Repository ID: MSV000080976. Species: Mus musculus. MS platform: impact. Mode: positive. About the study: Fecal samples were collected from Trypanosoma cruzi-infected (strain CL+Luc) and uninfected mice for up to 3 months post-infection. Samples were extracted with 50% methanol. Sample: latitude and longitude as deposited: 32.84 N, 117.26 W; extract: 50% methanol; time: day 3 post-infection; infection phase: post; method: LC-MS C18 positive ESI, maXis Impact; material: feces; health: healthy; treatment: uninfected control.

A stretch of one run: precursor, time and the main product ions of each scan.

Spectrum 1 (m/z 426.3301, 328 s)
strong (>30%): 355.2652
medium (5-30%): 145.1051 147.1205 159.1203 213.1675 245.1568 247.1716 356.2688 373.2763 411.2227

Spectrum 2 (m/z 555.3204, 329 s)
strong (>30%): 85.0331 130.0900 144.1056 274.1123 333.2080
medium (5-30%): 119.0892 122.0308 183.0684 189.1675 203.1824

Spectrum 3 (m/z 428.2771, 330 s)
strong (>30%): 355.2651
medium (5-30%): 85.0332 145.1049 147.1197 159.1200 245.1558 247.1717 356.2678 373.2759 411.2220

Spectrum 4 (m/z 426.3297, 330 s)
strong (>30%): 355.2646
medium (5-30%): 145.1051 147.1210 159.1197 213.1651 245.1559 247.1719 337.2549 356.2679 373.2763

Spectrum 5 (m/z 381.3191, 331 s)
strong (>30%): 346.2762 363.3031
medium (5-30%): 72.0860 110.1014 126.0950 151.0790 163.0785 275.2003 350.3046 364.3063

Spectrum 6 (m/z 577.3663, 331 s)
strong (>30%): 505.3356 506.3388
medium (5-30%): 176.1096 263.1427 289.1932 317.1870 507.3418
weak (<5%): 120.0844 290.1947 464.2566

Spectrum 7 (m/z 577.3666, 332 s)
strong (>30%): 505.3355 506.3390
medium (5-30%): 289.1936
weak (<5%): 176.1108 263.1422 317.1871 447.2919 507.3419

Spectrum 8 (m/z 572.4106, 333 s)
strong (>30%): 131.0737 505.3362
medium (5-30%): 103.0790 132.0772 189.1161 471.2814
weak (<5%): 117.0952 175.1358 489.2920 492.3351

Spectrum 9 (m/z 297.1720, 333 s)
strong (>30%): 123.0478 174.0941
medium (5-30%): 124.0502 145.0729 154.0791 203.1153 209.0714 232.1350 249.1028 249.1891

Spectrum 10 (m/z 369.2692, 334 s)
strong (>30%): 369.2636
medium (5-30%): 119.0884 133.1050 145.1048 147.1197 159.1205 185.1365 213.1657 247.1699 355.2631

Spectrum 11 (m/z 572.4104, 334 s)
strong (>30%): 131.0741 505.3356
medium (5-30%): 103.0800 117.0960 132.0777 175.1366 189.1158
weak (<5%): 142.9414 247.1576 471.2796

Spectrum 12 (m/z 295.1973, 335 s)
strong (>30%): 123.0474 174.0948 203.1150
medium (5-30%): 135.1205 137.0621 153.0697 154.0794 191.0634 224.1286 232.1337

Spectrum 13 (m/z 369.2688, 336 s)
strong (>30%): 369.2637
medium (5-30%): 147.1217 159.1201 334.3126 355.2638 367.2479
weak (<5%): 107.0891 119.0891 121.1034 145.1046

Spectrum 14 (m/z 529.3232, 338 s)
strong (>30%): 527.3002
medium (5-30%): 95.0911 160.1150 188.0753 273.2007 327.1778 396.2245 397.3134 509.2920 511.3045

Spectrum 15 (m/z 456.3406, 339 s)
strong (>30%): 85.0333 456.3338
medium (5-30%): 121.1054 135.1209 144.1056 147.1209 277.2188 278.2216 361.2389 379.2496

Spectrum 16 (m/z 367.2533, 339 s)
strong (>30%): 72.0870 85.0332 119.0899 133.1040 309.2135 334.3136 348.2899 365.2317 365.2700 365.3175

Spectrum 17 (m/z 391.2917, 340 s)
strong (>30%): 133.1040 147.1203 159.1209 215.1821 327.2702 355.2650
medium (5-30%): 107.0888 145.1036 161.1351 309.2592

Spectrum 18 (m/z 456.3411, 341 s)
strong (>30%): 85.0331 121.1050 135.1204 277.2185
medium (5-30%): 144.1055 147.1201 149.1359 278.2216 361.2394 379.2504

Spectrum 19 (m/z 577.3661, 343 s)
strong (>30%): 505.3349 575.3412
medium (5-30%): 333.2464 483.2781 494.3489 495.3526 503.3183 506.3410
weak (<5%): 501.2866 504.3245

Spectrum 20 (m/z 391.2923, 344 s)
strong (>30%): 133.1044 145.1052 147.1199 159.1205 161.1360 215.1825 309.2598 327.2702 337.2537 355.2643

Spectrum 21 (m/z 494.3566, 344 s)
strong (>30%): 85.0331 123.0476 333.2434
medium (5-30%): 124.0514 144.1058 305.2493 306.2534 334.2471 435.2748 436.2769

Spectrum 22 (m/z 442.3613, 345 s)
strong (>30%): 85.0332
medium (5-30%): 86.0362 95.0903 109.1053 133.1049 135.1197 144.1055 263.2383
weak (<5%): 121.1057 147.1211

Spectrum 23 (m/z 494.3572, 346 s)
strong (>30%): 85.0333 123.0481 333.2447
medium (5-30%): 124.0512 144.1056 165.0954 305.2504 334.2471 435.2758 436.2771

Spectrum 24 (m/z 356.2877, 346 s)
strong (>30%): 85.0334
medium (5-30%): 121.1050 133.1040 135.1199 144.1066 147.1211 149.1367 161.1356 175.1515 297.2094

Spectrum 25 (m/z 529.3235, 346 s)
strong (>30%): 195.1022 527.3010
medium (5-30%): 196.1035 329.1732 413.3062 509.3026 511.3093 512.3050 513.3570 526.2858

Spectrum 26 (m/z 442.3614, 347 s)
strong (>30%): 85.0333
medium (5-30%): 86.0368 95.0904 97.1059 144.1054 263.2388
weak (<5%): 109.1050 121.1041 133.1047 147.1203

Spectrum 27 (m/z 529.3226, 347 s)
strong (>30%): 529.3149
medium (5-30%): 527.2993
weak (<5%): 195.1035 384.2538 413.3087 509.2918 511.3059 512.3083 513.3143 526.2937

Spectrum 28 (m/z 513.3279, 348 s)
strong (>30%): 511.3043
medium (5-30%): 209.1185 327.1964 328.2003 427.2480 447.2436 465.2498 493.2914 495.3069
weak (<5%): 496.3105

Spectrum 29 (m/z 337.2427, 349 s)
strong (>30%): 337.2377
medium (5-30%): 335.2233
weak (<5%): 93.0738 121.1037 136.0538 147.1193 187.1468 228.0521 231.0948 321.2595

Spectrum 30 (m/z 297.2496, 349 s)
strong (>30%): 81.0750 93.0736 95.0895 107.0903 109.1051 121.1058 133.1046 135.1210
medium (5-30%): 79.0601 279.2358

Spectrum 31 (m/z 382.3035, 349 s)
strong (>30%): 85.0335 109.1048 144.1058
medium (5-30%): 69.0761 95.0900 107.0897 123.1208 147.1202 153.1306 255.1609

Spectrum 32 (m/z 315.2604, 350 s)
strong (>30%): 81.0753 93.0741 95.0900 107.0899 109.1053 121.1052 123.1209 135.1210
medium (5-30%): 147.1206 261.2239

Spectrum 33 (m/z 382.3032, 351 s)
strong (>30%): 85.0329 109.1052 382.2986
medium (5-30%): 69.0762 123.1208 144.1068 151.0798 153.1319 203.1832 255.1637

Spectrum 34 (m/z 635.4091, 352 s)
strong (>30%): 563.3774
medium (5-30%): 564.3803 565.3806
weak (<5%): 131.0746

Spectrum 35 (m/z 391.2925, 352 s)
strong (>30%): 145.1050 309.2600 355.2646
medium (5-30%): 147.1199 149.1358 199.1509 213.1661 215.1817 310.2638 337.2541

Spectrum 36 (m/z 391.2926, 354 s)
strong (>30%): 145.1049 309.2599 355.2652
medium (5-30%): 147.1206 149.1365 199.1512 201.1670 215.1823 310.2632 337.2548

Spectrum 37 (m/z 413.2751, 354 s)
strong (>30%): 135.1205 215.1819 355.2638 356.2686 357.2807 392.2492 392.7530 401.2522 401.7568 411.2213

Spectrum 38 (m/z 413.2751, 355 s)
strong (>30%): 147.1198 159.1203 161.1336 173.1358 215.1804 355.2667 357.2773 392.7498 401.7541 411.2496

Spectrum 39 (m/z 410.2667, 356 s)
strong (>30%): 145.1045 309.2595 355.2643
medium (5-30%): 149.1357 159.1207 215.1826 310.2625 337.2538 356.2680 373.2782

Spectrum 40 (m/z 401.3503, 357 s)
strong (>30%): 121.1049 133.1051 135.1204 147.1207 149.1358 161.1362 175.1512 201.1664 203.1827 383.3326

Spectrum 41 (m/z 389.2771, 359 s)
strong (>30%): 145.1050 147.1206 199.1511 213.1667 309.2600 325.2546 353.2490 355.2646
medium (5-30%): 159.1213 307.2448

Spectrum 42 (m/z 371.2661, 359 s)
strong (>30%): 145.1040 147.1208 159.1201 199.1519 325.2556 355.2625
medium (5-30%): 133.1041 161.1368 213.1672 307.2440

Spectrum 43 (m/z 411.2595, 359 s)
strong (>30%): 95.0891 119.0897 145.1043 147.1211 159.1206 309.2592 335.1932 355.2635 378.3396 409.2493

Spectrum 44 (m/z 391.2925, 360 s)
strong (>30%): 145.1050 147.1207 159.1204 199.1513 213.1666 215.1823 309.2594 325.2549 355.2654
medium (5-30%): 149.1362

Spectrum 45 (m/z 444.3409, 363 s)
strong (>30%): 85.0333 135.1206 151.0792 191.1087 287.2238 325.2381 353.2383
medium (5-30%): 95.0904 119.0896 223.2099

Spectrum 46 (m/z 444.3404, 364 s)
strong (>30%): 85.0328 135.1201 151.0785 191.1099 205.1978 287.2242
medium (5-30%): 109.1044 133.1060 223.2083 325.2418

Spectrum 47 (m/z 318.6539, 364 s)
strong (>30%): 264.0200 282.0303
medium (5-30%): 157.1047 159.1207 202.0223 210.0436 220.0305 238.0416 246.0111 256.0512

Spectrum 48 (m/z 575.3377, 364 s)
strong (>30%): 271.1832 299.1777
medium (5-30%): 158.0993 172.1193 229.1576 272.1860 300.1811 319.1857 347.1817 412.2615

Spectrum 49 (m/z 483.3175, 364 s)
strong (>30%): 149.0986 299.1411 333.2420 467.2070 481.2881
medium (5-30%): 95.0891 109.1054 206.1046 409.3529 468.2078

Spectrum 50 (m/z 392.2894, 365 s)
strong (>30%): 85.0332 145.1050 309.2596
medium (5-30%): 105.0741 119.0901 147.1205 199.1495 213.1669 355.2643 392.2838

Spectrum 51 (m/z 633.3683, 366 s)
strong (>30%): 85.0337 105.0741 122.0308 130.0905 131.0891 144.1055 164.0409 274.1125 411.2539 563.3784

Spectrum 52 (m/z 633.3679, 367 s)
strong (>30%): 85.0330 130.0893 131.0903 144.1054 411.2549 563.3763
medium (5-30%): 119.0896 122.0309 164.0405 274.1124

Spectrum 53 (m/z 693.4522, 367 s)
strong (>30%): 621.4197
medium (5-30%): 622.4214 623.4247
weak (<5%): 131.0744

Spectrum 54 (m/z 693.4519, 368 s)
strong (>30%): 621.4189 622.4228
medium (5-30%): 131.0733 623.4245

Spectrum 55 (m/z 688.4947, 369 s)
strong (>30%): 131.0744 621.4191
medium (5-30%): 103.0789 132.0773 175.1350 189.1143 247.1568
weak (<5%): 117.0945 301.1574 305.1970

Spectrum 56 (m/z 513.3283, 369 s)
strong (>30%): 511.3044
medium (5-30%): 124.1165 158.0999 162.0600 271.1833 431.2443 449.2612 476.2976
weak (<5%): 319.1842 476.7941

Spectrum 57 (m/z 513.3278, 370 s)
strong (>30%): 511.3038
medium (5-30%): 158.1001 162.0580 271.1834 357.2813 431.2490 449.2595 467.2686 476.3040 495.3067

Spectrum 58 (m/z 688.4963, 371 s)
strong (>30%): 131.0741 621.4218
medium (5-30%): 103.0797 117.0956 132.0757 175.1333 189.1140 247.1573 357.2798
weak (<5%): 305.2045

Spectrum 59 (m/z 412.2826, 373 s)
strong (>30%): 357.2809
medium (5-30%): 133.1048 135.1210 147.1202 161.1360 215.1828 247.1732 275.2048 358.2841 395.2252

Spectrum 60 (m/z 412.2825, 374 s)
strong (>30%): 357.2809
medium (5-30%): 121.1049 135.1212 147.1194 149.1362 161.1360 215.1835 247.1738 355.2648 358.2835

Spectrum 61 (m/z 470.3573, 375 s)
strong (>30%): 85.0334 121.1049 135.1205 144.1046 277.2182
medium (5-30%): 147.1208 161.1363 259.2096 361.2396 379.2502

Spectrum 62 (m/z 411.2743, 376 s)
strong (>30%): 355.2648 357.2797
medium (5-30%): 133.1046 135.1203 147.1198 161.1348 215.1819 243.2123 337.2553 358.2825

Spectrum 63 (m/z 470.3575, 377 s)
strong (>30%): 85.0327 121.1043 149.1354 277.2192 379.2505
medium (5-30%): 95.0904 135.1217 165.0940 447.2437 449.2569

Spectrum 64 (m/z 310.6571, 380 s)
strong (>30%): 238.0411 248.0258 266.0358
medium (5-30%): 123.0480 202.0201 204.0350 220.0310 222.0458 230.0157 240.0575

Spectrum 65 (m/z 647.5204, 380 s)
strong (>30%): 279.2346
medium (5-30%): 95.0897 109.1050 123.1209 261.2239 280.2382 297.2454 298.2470
weak (<5%): 243.2148 262.2278

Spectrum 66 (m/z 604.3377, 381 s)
strong (>30%): 214.0505 413.2676
medium (5-30%): 215.0535 414.2721
weak (<5%): 146.0651 174.0593 192.0681 355.2673 357.2809 431.2779

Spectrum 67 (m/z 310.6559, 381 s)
strong (>30%): 220.0305 238.0411 248.0251 266.0356
medium (5-30%): 186.0257 202.0201 204.0377 222.0457 230.0158 240.0577

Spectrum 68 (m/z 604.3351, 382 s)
strong (>30%): 214.0502 413.2681
medium (5-30%): 215.0532 414.2704
weak (<5%): 146.0627 174.0580 192.0689 355.2641 357.2771 431.2731

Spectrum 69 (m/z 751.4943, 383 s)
strong (>30%): 679.4619 680.4634
medium (5-30%): 131.0735 681.4666

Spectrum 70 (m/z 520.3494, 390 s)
strong (>30%): 184.0766
medium (5-30%): 104.1112 125.0037 185.0795
weak (<5%): 86.1012 105.1143 258.1127 337.2749 502.3310 503.3345

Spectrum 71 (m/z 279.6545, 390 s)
strong (>30%): 104.1114 125.0037 184.0763
medium (5-30%): 86.1011 112.9948 131.0054 136.9348 198.9706 216.9813 228.9810

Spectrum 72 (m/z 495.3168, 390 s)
strong (>30%): 495.3096
medium (5-30%): 327.1939 411.2526
weak (<5%): 165.0932 184.0752 191.1076 328.1987 355.1879 412.2551 477.3012

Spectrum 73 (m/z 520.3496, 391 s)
strong (>30%): 184.0766
medium (5-30%): 86.1013 104.1113 125.0037 185.0795
weak (<5%): 105.1145 166.0660 258.1123 337.2763 502.3312

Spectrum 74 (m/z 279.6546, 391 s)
strong (>30%): 104.1113 184.0770
medium (5-30%): 112.9949 125.0038 131.0060 136.9352 154.9452 180.9604 198.9703 216.9819

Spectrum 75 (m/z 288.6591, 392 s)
strong (>30%): 233.0833
medium (5-30%): 95.0889 167.0428 184.0769 218.0566 234.0869 256.0243 272.9924
weak (<5%): 93.0745 121.1057

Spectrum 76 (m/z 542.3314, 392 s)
strong (>30%): 104.1118 483.2483
medium (5-30%): 86.1017 146.9850 184.0767 337.2762 484.2533 542.3265
weak (<5%): 338.2769 540.3241

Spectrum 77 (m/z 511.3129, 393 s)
strong (>30%): 184.0750 369.2073 493.2939 509.2884
medium (5-30%): 95.0902 123.1230 149.1370 371.1817 395.2569 494.2942

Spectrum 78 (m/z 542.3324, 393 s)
strong (>30%): 104.1107 483.2494
medium (5-30%): 86.1006 146.9864 184.0770 337.2758 421.1229 484.2545 539.3044 542.3253

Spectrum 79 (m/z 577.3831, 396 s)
strong (>30%): 141.0215 257.1923 383.3323 384.3366 401.3440
medium (5-30%): 97.0692 109.0686 159.0304 365.3230 402.3476

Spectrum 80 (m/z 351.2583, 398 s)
strong (>30%): 349.2379
medium (5-30%): 98.9791 121.0324 167.0362 190.9910 196.0636 299.1230 325.2060 349.1776

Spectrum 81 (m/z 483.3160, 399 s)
strong (>30%): 308.2971 309.3001 446.2872
medium (5-30%): 131.0726 133.1058 385.2278 446.7880 463.2850 481.2960
weak (<5%): 107.0896

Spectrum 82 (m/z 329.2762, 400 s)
strong (>30%): 81.0753 93.0754 95.0894 107.0894 109.1054 121.1047 135.1203 147.1203 261.2235 279.2331

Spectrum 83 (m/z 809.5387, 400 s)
strong (>30%): 131.0742 483.3103 737.5023 738.5034
medium (5-30%): 351.2535

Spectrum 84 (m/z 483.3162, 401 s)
strong (>30%): 308.2965 481.2949
medium (5-30%): 106.0711 309.2991 333.2406 425.2206 446.2841 463.2866 481.2542
weak (<5%): 465.2958

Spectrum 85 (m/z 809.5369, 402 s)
strong (>30%): 131.0744 483.3077 737.5018 738.5091
medium (5-30%): 132.0773 351.2543

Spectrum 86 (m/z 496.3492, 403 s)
strong (>30%): 184.0765
medium (5-30%): 86.1013 104.1112 125.0034 185.0802
weak (<5%): 105.1145 258.1127 313.2752 478.3301

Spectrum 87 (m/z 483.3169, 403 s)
strong (>30%): 308.2953 309.3005 481.2945 481.3272
medium (5-30%): 159.1208 165.0944 184.0735 333.2431 446.2757 480.2788

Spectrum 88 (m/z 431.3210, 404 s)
strong (>30%): 106.0532 145.0644 280.2646
medium (5-30%): 97.1060 116.0376 121.1036 163.0757 233.2291 251.2417 298.2743

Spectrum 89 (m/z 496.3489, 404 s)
strong (>30%): 184.0766
medium (5-30%): 86.1013 104.1113 125.0038 185.0798
weak (<5%): 105.1141 258.1129 313.2755 478.3297 479.3348

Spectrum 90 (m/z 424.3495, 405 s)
strong (>30%): 85.0338 335.1914 353.2035 424.3444
medium (5-30%): 133.1053 144.1072 151.0792 191.1117 317.1817 336.1968

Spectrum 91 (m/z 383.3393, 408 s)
strong (>30%): 105.0739 107.0903 121.1053 133.1045 145.1042 147.1210 157.1049 159.1195 173.1359 365.3242

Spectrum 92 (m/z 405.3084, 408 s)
strong (>30%): 145.1051 309.2599 355.2654
medium (5-30%): 149.1357 199.1512 213.1674 215.1828 310.2629 337.2555 369.2824

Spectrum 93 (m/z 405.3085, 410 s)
strong (>30%): 145.1041 149.1363 309.2590 310.2625 337.2559 355.2654
medium (5-30%): 199.1505 213.1656 215.1817 369.2809

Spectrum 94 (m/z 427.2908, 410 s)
strong (>30%): 85.0336 149.0993 151.0790 165.0945 191.1125 337.2068 338.2090 355.2158 424.3469
medium (5-30%): 95.0888

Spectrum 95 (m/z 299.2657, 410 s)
strong (>30%): 81.0747 83.0896 93.0741 95.0898 107.0896 109.1056 121.1051 133.1045 135.1204 147.1207

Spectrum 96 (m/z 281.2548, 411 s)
strong (>30%): 81.0751 83.0908 93.0749 95.0898 97.1060 107.0898 109.1054 121.1051 133.1054 147.1204

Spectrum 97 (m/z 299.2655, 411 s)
strong (>30%): 81.0749 83.0904 93.0744 95.0899 97.1059 107.0902 109.1048 121.1050 133.1046 135.1205

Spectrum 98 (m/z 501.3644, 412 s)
strong (>30%): 499.3758
medium (5-30%): 131.0736 350.2404 498.3004 498.3407
weak (<5%): 184.0737 325.2223 337.2722 371.2104 443.2527

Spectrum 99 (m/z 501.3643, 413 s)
strong (>30%): 499.3756
medium (5-30%): 131.0751 187.0445 337.2733 353.2014 443.2546 498.3635
weak (<5%): 104.1107 350.2441 350.7385

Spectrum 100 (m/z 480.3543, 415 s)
strong (>30%): 104.1110 165.0948 184.0759 205.1256
medium (5-30%): 125.0034 181.0285 191.1092 231.1407 240.1033 425.3458
